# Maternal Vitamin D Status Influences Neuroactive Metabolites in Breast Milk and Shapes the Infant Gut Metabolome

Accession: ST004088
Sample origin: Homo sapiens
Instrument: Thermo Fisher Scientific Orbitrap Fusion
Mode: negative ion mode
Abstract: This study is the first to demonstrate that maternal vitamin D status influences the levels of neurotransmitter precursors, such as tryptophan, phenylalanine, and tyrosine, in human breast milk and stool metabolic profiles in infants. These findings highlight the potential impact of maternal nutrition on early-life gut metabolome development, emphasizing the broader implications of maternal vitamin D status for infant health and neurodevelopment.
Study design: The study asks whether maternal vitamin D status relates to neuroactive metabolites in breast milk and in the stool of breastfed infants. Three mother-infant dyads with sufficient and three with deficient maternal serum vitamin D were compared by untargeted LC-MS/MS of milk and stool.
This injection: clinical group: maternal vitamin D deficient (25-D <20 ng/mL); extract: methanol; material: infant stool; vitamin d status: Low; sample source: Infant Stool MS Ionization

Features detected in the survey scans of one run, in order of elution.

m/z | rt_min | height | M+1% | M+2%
174.9561 | 5.25 | 2.1e4 | - | -
146.9233 | 5.25 | 1.6e4 | - | -
145.0506 | 5.26 | 3.7e4 | - | -
157.0143 | 5.27 | 1.1e5 | - | -
145.9308 | 5.29 | 1.1e5 | - | -
202.0715 | 5.30 | 2.0e4 | - | -
144.0666 | 5.30 | 6.1e4 | - | -
160.8927 | 5.30 | 1.6e4 | - | -
121.0294 | 5.31 | 4.5e4 | - | -
146.9233 | 5.33 | 1.8e4 | - | -
123.9464 | 5.34 | 2.1e4 | - | -
146.9386 | 5.35 | 7.2e4 | - | -
117.0192 | 5.37 | 1.1e5 | - | -
202.0711 | 5.38 | 1.9e4 | - | -
317.8954 | 5.38 | 1.6e4 | - | -
145.9307 | 5.39 | 1.1e5 | - | -
207.9311 | 5.40 | 1.1e5 | - | -
232.9026 | 5.40 | 5.0e4 | - | -
121.0294 | 5.43 | 4.3e4 | - | -
145.0506 | 5.43 | 4.0e4 | - | -
100.9335 | 5.43 | 1.7e4 | - | -
202.0845 | 5.44 | 1.7e4 | - | -
202.0711 | 5.45 | 1.6e4 | - | -
192.9288 | 5.47 | 2.4e4 | - | -
144.0666 | 5.48 | 6.4e4 | - | -
202.0710 | 5.48 | 1.9e4 | - | -
115.9206 | 5.51 | 2.1e4 | - | -
146.9233 | 5.51 | 1.7e4 | - | -
159.0663 | 5.52 | 2.1e4 | - | -
112.9855 | 5.53 | 4.4e4 | - | -
115.0400 | 5.53 | 2.6e4 | - | -
188.9128 | 5.54 | 3.3e4 | - | -
157.0506 | 5.54 | 2.1e4 | - | -
121.0294 | 5.56 | 4.7e4 | - | -
114.9340 | 5.57 | 3.6e4 | - | -
229.0830 | 5.57 | 1.6e4 | - | -
145.0506 | 5.58 | 4.2e4 | 10 | -
144.0666 | 5.59 | 6.1e4 | - | -
121.0294 | 5.59 | 4.1e4 | - | -
202.0715 | 5.60 | 2.2e4 | - | -
